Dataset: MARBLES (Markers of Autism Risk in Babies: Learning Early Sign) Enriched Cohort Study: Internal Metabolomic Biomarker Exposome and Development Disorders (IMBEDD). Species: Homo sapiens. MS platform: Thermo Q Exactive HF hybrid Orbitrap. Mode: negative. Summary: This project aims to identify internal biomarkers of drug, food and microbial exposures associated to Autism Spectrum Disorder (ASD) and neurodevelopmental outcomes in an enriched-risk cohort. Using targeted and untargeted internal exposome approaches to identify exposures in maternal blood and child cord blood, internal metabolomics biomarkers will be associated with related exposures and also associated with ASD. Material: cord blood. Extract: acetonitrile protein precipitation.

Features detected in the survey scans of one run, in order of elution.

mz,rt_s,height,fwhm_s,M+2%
142.983,158,7.9e4,2,-
117.210,159,8.7e4,5,-
240.060,159,4.8e4,7,-
197.005,159,2.2e4,16,-
239.060,159,3.0e5,9,-
241.057,159,3.0e4,8,-
223.029,159,2.7e4,8,-
180.973,159,1.3e5,10,-
310.239,159,2.5e4,5,-
141.986,159,1.2e5,20,-
117.233,159,5.2e4,3,-
117.211,160,1.4e5,2,-
144.976,160,1.2e5,3,-
377.235,160,4.0e4,4,-
240.063,160,2.5e4,8,-
206.929,160,1.1e5,11,-
557.330,160,6.7e4,6,-
117.233,161,6.0e4,2,-
141.986,161,1.3e5,3,-
232.979,161,2.9e4,29,-
481.300,161,2.8e5,3,-
556.327,161,2.6e5,6,-
117.212,161,1.2e5,2,-
363.043,161,2.3e4,8,-
311.169,161,3.3e5,5,-
360.222,161,5.9e4,4,-
477.247,161,3.0e4,3,-
144.976,162,1.1e5,2,-
468.838,162,2.8e4,7,-
407.221,162,1.2e5,4,-
117.208,162,9.7e4,1,-
208.921,162,5.0e4,42,-
168.913,162,2.3e4,2,-
115.040,163,1.4e5,53,-
142.983,163,8.5e4,6,-
117.213,163,7.3e4,1,-
117.212,163,1.6e5,2,-
366.266,163,2.9e4,4,-
234.924,164,1.1e5,34,-
128.045,164,2.7e4,48,-
560.285,164,2.5e4,3,-
117.211,164,1.5e5,2,-
481.258,164,9.0e4,3,-
89.030,164,2.8e4,3,-
595.290,164,2.7e5,3,8
465.286,164,1.1e5,3,-
495.279,164,5.6e4,3,-
269.212,164,7.4e4,25,-
641.273,165,3.9e4,3,-
130.061,165,2.8e4,10,-
643.291,165,2.0e5,3,6
544.268,165,1.2e5,3,-
687.280,165,7.2e4,3,-
176.984,165,6.7e4,93,-
568.270,165,6.4e4,3,-
383.292,165,5.9e4,3,-
245.176,165,4.9e4,29,-
452.279,165,3.9e4,3,-
210.932,165,2.6e4,30,-
141.986,165,1.3e5,4,-
117.233,165,4.2e4,4,-
117.205,165,3.0e4,4,-
117.212,165,1.3e5,2,-
117.232,165,7.1e4,7,-
143.072,165,5.9e4,127,-
137.046,165,5.1e4,98,-
493.300,166,4.9e4,3,-
117.209,166,1.7e5,2,-
117.190,166,6.0e4,3,-
299.223,166,2.4e4,5,-
117.168,166,2.4e4,3,-
117.929,166,1.4e5,30,-
117.206,166,4.6e4,2,-
404.311,166,2.9e4,30,-
117.229,166,6.8e4,2,-
117.187,166,3.2e4,4,-
137.036,166,2.5e4,23,-
117.210,167,1.6e5,1,-
142.983,167,9.1e4,4,-
117.188,167,5.3e4,2,-
184.950,167,4.6e4,3,-
302.196,167,3.8e4,4,-
397.308,167,3.5e4,3,-
468.829,167,3.0e4,8,-
368.188,168,6.2e4,5,-
481.300,168,6.5e5,3,5
386.238,168,2.2e5,3,-
346.206,168,1.8e5,6,-
571.290,168,1.3e5,3,-
396.189,168,7.2e4,6,-
479.284,168,3.9e5,3,-
379.250,168,4.7e4,4,-
145.051,168,2.3e4,2,-
117.210,168,1.9e5,2,-
117.231,168,7.0e4,3,-
336.255,168,2.7e4,3,-
342.265,169,2.0e5,3,-
501.224,169,4.3e4,3,-
89.030,169,2.8e4,9,-
621.307,169,3.9e5,4,11
507.273,169,2.9e5,3,6
302.242,169,5.3e4,51,-
117.191,169,3.5e4,2,-
546.284,169,2.7e4,3,-
525.224,169,1.5e5,3,-
171.067,169,2.4e4,2,-
117.232,169,8.1e4,1,-
330.274,169,5.0e4,53,-
468.837,169,3.3e4,4,-
481.236,170,5.6e5,3,5
343.228,170,3.8e5,18,4
293.180,170,3.6e5,3,5
531.273,170,1.2e5,3,-
555.274,170,8.5e4,2,-
541.198,170,5.0e4,2,-
117.168,170,2.9e4,4,-
544.306,170,2.7e4,2,-
150.002,170,2.6e4,12,-
296.232,170,2.5e4,5,-
549.224,170,2.5e4,2,-
325.185,170,3.6e5,4,6
117.211,170,1.9e5,2,-
526.227,170,4.3e4,3,-
582.342,170,4.3e4,4,-
409.308,170,2.7e4,2,-
170.945,170,2.2e4,2,-
528.274,170,6.3e4,3,-
552.273,170,4.5e4,3,-
504.274,170,2.7e4,3,-
111.020,170,2.7e4,5,-
117.211,170,2.0e5,1,-
178.942,170,1.3e5,21,-
117.190,170,6.8e4,3,-
217.108,170,5.4e4,129,-
194.083,170,2.9e4,3,-
370.243,170,2.4e4,5,-
117.209,171,1.7e5,1,-
645.307,171,1.2e5,3,-
168.973,171,3.0e4,1,-
507.315,171,1.0e5,3,-
221.053,171,7.8e4,1,-
215.033,171,4.5e4,1,-
417.286,171,2.8e4,3,-
174.955,171,4.3e4,89,-
164.965,171,2.8e4,3,-
415.216,171,2.7e4,2,-
421.227,171,4.9e5,3,5
362.238,171,3.7e5,3,5
597.306,171,3.5e5,3,7
141.986,171,1.4e5,6,-
522.284,171,9.0e4,4,-
117.189,171,7.0e4,4,-
356.281,171,5.3e4,2,-
491.284,171,5.2e4,2,-
118.927,171,4.2e4,40,-
321.244,171,2.7e4,4,-
169.087,171,2.6e4,5,-
483.315,171,2.3e4,3,-
199.171,172,2.2e5,20,-
213.026,172,1.7e5,99,-
117.206,172,4.4e4,5,-
286.938,172,3.9e4,23,-
136.041,172,2.8e4,14,-
320.232,172,3.6e5,19,-
117.208,172,1.3e5,2,-
117.230,172,7.8e4,2,-
114.934,172,6.8e4,36,-
347.004,172,5.3e4,51,-
387.216,172,5.0e4,18,-
223.171,172,4.0e4,15,-
117.187,172,3.8e4,3,-
570.323,172,3.6e4,3,-
134.895,172,3.3e4,2,-
305.082,172,2.2e4,10,-
142.983,172,1.0e5,22,-
541.277,172,8.8e4,3,-
484.277,172,5.5e4,3,-
118.041,172,3.0e4,2,-
313.239,172,2.6e4,5,-
212.921,172,2.2e4,3,-
201.113,172,2.2e4,12,-
117.188,173,5.7e4,1,-
356.227,173,4.5e4,3,-
287.062,173,2.4e4,16,-
540.273,173,3.2e5,3,-
409.237,173,2.9e5,3,-
483.273,173,2.6e5,3,-
516.273,173,2.3e5,3,-
267.114,173,2.2e5,6,-
368.281,173,1.8e5,3,-
312.255,173,1.1e5,3,-
240.946,173,8.8e4,103,-
117.207,173,8.4e4,2,-
412.253,173,4.8e4,2,-
491.302,173,2.7e4,4,-
499.230,173,2.5e4,3,-
456.297,173,2.5e4,3,-
367.216,173,2.4e4,4,-
484.268,173,2.4e4,2,-
117.929,173,1.4e5,18,-
